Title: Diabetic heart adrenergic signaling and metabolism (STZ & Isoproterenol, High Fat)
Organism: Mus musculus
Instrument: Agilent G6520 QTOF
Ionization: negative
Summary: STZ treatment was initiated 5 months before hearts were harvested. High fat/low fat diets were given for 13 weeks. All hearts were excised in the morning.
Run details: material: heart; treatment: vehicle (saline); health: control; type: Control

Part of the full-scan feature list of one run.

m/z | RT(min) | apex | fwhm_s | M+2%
336.885 | 25.99 | 5.9e3 | 273 | -
258.910 | 26.02 | 7.4e3 | 356 | -
426.005 | 26.25 | 1.5e4 | 12 | -
154.939 | 26.34 | 1.1e4 | 332 | -
286.899 | 26.62 | 8.8e3 | 141 | -
232.914 | 26.65 | 2.4e4 | 281 | -
208.924 | 26.77 | 6.4e3 | 146 | -
325.019 | 26.85 | 9.3e3 | 12 | 41
289.044 | 26.85 | 6.9e3 | 14 | -
211.069 | 26.87 | 3.1e4 | 10 | 6
93.029 | 26.87 | 2.5e4 | 10 | -
59.010 | 26.87 | 9.9e3 | 11 | -
271.089 | 26.87 | 9.8e3 | 11 | 8
248.962 | 27.00 | 5.1e3 | 38 | -
285.086 | 27.07 | 1.4e4 | 11 | 11
593.284 | 27.08 | 4.6e3 | 12 | 20
643.298 | 27.13 | 8.2e3 | 11 | -
619.297 | 27.20 | 2.5e4 | 12 | -
265.136 | 27.20 | 1.0e4 | 9 | 5
519.092 | 27.28 | 1.1e4 | 23 | 50
465.113 | 27.30 | 9.7e3 | 16 | 21
279.221 | 27.31 | 1.7e4 | 20 | -
421.211 | 27.31 | 1.3e4 | 8 | 12
311.155 | 27.31 | 4.8e3 | 8 | -
293.167 | 27.33 | 4.6e3 | 8 | -
325.172 | 27.38 | 4.4e3 | 9 | -
543.081 | 27.41 | 4.4e3 | 15 | 38
441.116 | 27.43 | 7.8e4 | 15 | 46
405.141 | 27.43 | 6.3e4 | 15 | 13
255.222 | 27.43 | 2.3e4 | 13 | 3
281.236 | 27.45 | 1.1e4 | 25 | -
621.313 | 27.53 | 2.8e4 | 14 | 12
924.480 | 27.60 | 6.5e3 | 33 | -
923.477 | 27.65 | 1.2e4 | 32 | -
283.252 | 27.71 | 1.2e4 | 17 | -
885.522 | 27.81 | 1.7e5 | 64 | -
515.134 | 27.81 | 7.1e3 | 15 | 58
713.162 | 27.88 | 5.7e3 | 21 | 55
886.525 | 27.89 | 8.8e4 | 64 | -
887.528 | 27.99 | 2.7e4 | 72 | -
635.187 | 28.41 | 4.4e4 | 27 | 54
599.211 | 28.41 | 2.2e4 | 20 | 23
836.508 | 28.44 | 1.6e4 | 103 | -
834.502 | 28.49 | 1.0e5 | 96 | -
775.521 | 28.54 | 6.1e3 | 109 | -
923.477 | 28.59 | 4.9e3 | 27 | -
695.152 | 28.76 | 5.0e3 | 45 | -
862.525 | 28.94 | 2.3e4 | 124 | -
861.521 | 29.11 | 4.4e4 | 125 | -
863.528 | 29.17 | 7.3e3 | 127 | -
763.485 | 29.30 | 3.2e4 | 132 | -
762.482 | 29.37 | 6.8e4 | 128 | -
864.544 | 29.45 | 6.4e3 | 184 | -
788.497 | 29.67 | 4.5e4 | 122 | -
790.504 | 29.69 | 6.9e3 | 124 | -
829.256 | 29.77 | 5.9e3 | 49 | 69
793.281 | 29.80 | 6.4e3 | 42 | -
789.500 | 29.82 | 2.2e4 | 120 | -
893.581 | 29.93 | 6.9e3 | 161 | -
895.561 | 29.95 | 1.4e4 | 172 | -
896.564 | 30.05 | 5.0e3 | 164 | -
887.536 | 30.17 | 2.6e4 | 67 | 20
869.541 | 30.23 | 7.3e3 | 159 | -
892.577 | 30.25 | 1.2e4 | 162 | -
868.538 | 30.28 | 1.3e4 | 168 | -
811.504 | 30.28 | 7.8e3 | 66 | -
894.559 | 30.30 | 2.5e4 | 176 | -
810.502 | 30.35 | 1.4e4 | 69 | -
899.537 | 30.90 | 5.5e3 | 73 | -
786.502 | 31.05 | 7.1e3 | 84 | -
818.558 | 31.09 | 5.7e3 | 185 | -
738.482 | 31.29 | 6.8e3 | 88 | -
795.530 | 31.31 | 5.2e3 | 142 | -
746.488 | 31.54 | 8.9e4 | 83 | -
747.491 | 31.61 | 4.5e4 | 86 | -
748.498 | 31.68 | 1.3e4 | 181 | -
794.527 | 31.73 | 1.0e4 | 151 | -
405.140 | 31.74 | 6.7e3 | 257 | -
764.498 | 31.82 | 1.2e4 | 94 | 17
772.503 | 32.11 | 4.2e4 | 68 | -
714.483 | 32.11 | 7.4e3 | 52 | -
820.542 | 32.27 | 1.1e4 | 221 | -
740.497 | 32.40 | 6.3e3 | 59 | -
776.498 | 32.50 | 1.2e4 | 52 | -
870.557 | 32.60 | 1.6e4 | 165 | -
871.560 | 32.70 | 8.5e3 | 151 | -
749.501 | 32.77 | 8.1e3 | 117 | -
722.487 | 32.79 | 9.8e3 | 74 | -
812.517 | 33.08 | 5.0e3 | 111 | -
822.538 | 33.33 | 4.8e3 | 97 | -
845.562 | 33.40 | 5.8e3 | 142 | -
846.558 | 33.47 | 1.7e4 | 88 | -
844.558 | 33.50 | 1.1e4 | 135 | -
821.545 | 33.50 | 5.5e3 | 220 | -
847.563 | 33.57 | 8.5e3 | 90 | -
